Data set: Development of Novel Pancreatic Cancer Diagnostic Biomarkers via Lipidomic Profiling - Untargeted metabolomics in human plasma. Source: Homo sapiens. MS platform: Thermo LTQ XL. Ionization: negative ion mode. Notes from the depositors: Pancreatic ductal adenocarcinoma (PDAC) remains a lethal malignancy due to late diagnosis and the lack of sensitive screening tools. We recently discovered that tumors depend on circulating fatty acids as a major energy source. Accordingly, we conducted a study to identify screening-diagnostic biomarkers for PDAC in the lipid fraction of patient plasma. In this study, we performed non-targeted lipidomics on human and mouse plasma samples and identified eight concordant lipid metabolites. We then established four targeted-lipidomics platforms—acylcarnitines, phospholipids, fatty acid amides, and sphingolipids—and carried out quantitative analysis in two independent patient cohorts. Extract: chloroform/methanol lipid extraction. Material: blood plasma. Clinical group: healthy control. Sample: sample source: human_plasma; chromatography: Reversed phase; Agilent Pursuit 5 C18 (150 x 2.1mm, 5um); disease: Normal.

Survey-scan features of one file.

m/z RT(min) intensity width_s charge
118.992 9.18 1.4e4 16 -
638.569 9.24 2.1e4 9 -
249.963 9.37 1.1e4 11 -
452.921 9.39 1.5e4 16 -
306.918 9.39 1.3e4 14 -
664.585 9.47 1.5e4 8 -
690.600 9.54 1.7e4 8 -
172.966 9.59 9.6e3 9 -
817.638 9.60 3.0e4 13 1
828.652 9.74 1.4e4 6 -
306.918 9.74 1.2e4 8 -
854.668 9.74 1.1e4 4 -
843.655 9.87 3.0e4 16 1
172.966 9.92 1.0e4 12 -
112.985 10.09 8.2e5 63 1
248.959 10.09 2.9e5 60 1
180.972 10.09 2.0e5 62 -
316.946 10.09 1.5e5 39 -
384.933 10.09 6.3e4 21 -
102.957 10.09 3.8e4 26 -
238.931 10.09 2.7e4 21 -
129.975 10.09 2.2e4 25 -
157.011 10.09 1.7e4 68 -
170.944 10.09 1.3e4 14 -
452.920 10.14 2.2e4 19 -
174.955 10.14 2.1e4 61 -
306.918 10.15 1.9e4 19 -
678.601 10.29 1.2e4 7 -
232.987 10.37 9.0e3 6 -
831.654 10.38 5.1e4 18 1
857.670 10.40 6.3e4 34 1
110.984 10.43 5.2e4 18 -
172.966 10.43 1.4e4 32 -
118.992 10.47 1.0e4 15 -
218.971 10.68 1.5e4 40 -
667.604 10.87 2.5e4 13 -
666.600 10.93 5.9e4 13 -
692.615 10.94 5.1e4 12 1
249.963 11.10 1.4e4 12 -
102.957 11.17 5.8e4 7 -
692.615 11.17 4.7e4 13 1
238.931 11.17 4.2e4 26 -
129.975 11.17 3.0e4 21 -
306.918 11.17 2.9e4 25 -
157.011 11.17 2.5e4 41 -
113.989 11.17 1.9e4 46 -
170.944 11.17 1.8e4 14 -
452.921 11.18 3.3e4 26 -
242.942 11.18 1.6e4 22 -
845.670 11.43 6.0e4 15 1
218.971 11.43 2.0e4 18 -
162.982 11.43 1.9e4 12 -
856.683 11.56 1.2e4 6 -
680.616 11.87 6.6e4 14 1
249.963 11.87 1.7e4 54 -
384.933 11.93 1.1e5 50 -
306.917 11.93 3.1e4 50 -
374.905 12.12 1.4e4 15 -
316.946 12.16 2.2e5 54 -
452.921 12.16 4.3e4 47 -
242.943 12.16 2.0e4 53 -
102.957 12.18 4.2e4 50 -
238.931 12.18 3.7e4 52 -
170.944 12.19 1.7e4 43 -
110.984 12.44 2.3e4 25 -
218.971 12.44 1.7e4 23 -
172.966 12.45 1.3e4 15 -
859.686 12.48 5.1e4 19 1
927.672 12.48 9.5e3 7 -
170.944 12.79 1.5e4 13 -
374.905 12.85 1.3e4 5 -
684.603 13.02 3.1e4 17 -
694.631 13.05 1.4e5 17 1
157.011 13.87 1.6e4 48 -
240.927 13.91 1.4e4 3 -
157.011 14.22 1.5e4 8 -
520.907 14.24 1.5e4 9 -
157.011 14.56 1.6e4 14 -
310.930 15.67 1.8e4 19 -
104.954 15.78 1.8e4 7 -
310.930 15.89 1.6e4 16 -
310.930 16.45 1.6e4 19 -
310.930 16.64 1.6e4 11 -
113.989 16.70 2.1e4 226 -
240.927 16.97 1.6e4 7 -
374.905 17.02 2.2e4 243 -
170.944 17.05 2.2e4 246 -
306.917 17.10 4.5e4 281 -
139.007 17.10 2.5e4 25 -
316.946 17.43 4.0e5 278 -
384.933 17.43 1.9e5 278 -
452.921 17.43 7.9e4 275 -
113.989 17.43 3.9e4 15 -
249.963 17.43 3.2e4 191 -
158.978 17.55 1.7e5 7 -
226.965 17.55 1.2e5 9 -
294.952 17.55 6.4e4 7 -
128.975 17.69 9.0e4 43 -
306.918 17.69 4.9e4 7 -
218.971 17.73 3.7e4 19 -
343.993 17.85 5.1e4 37 -
178.957 17.85 4.1e4 19 -
306.918 18.20 5.1e4 75 -
96.960 18.42 5.5e4 10 -
170.944 18.42 5.0e4 66 -
91.004 18.43 1.3e5 12 -
96.960 18.72 5.4e4 10 -
306.918 19.16 6.4e4 34 -
170.944 19.20 5.1e4 38 -
96.960 19.31 5.2e4 20 -
91.004 19.41 1.8e5 13 -
170.944 19.65 3.8e4 7 -
91.004 19.77 2.2e5 3 -
96.960 19.77 6.8e4 8 -
96.960 19.88 5.5e4 4 -
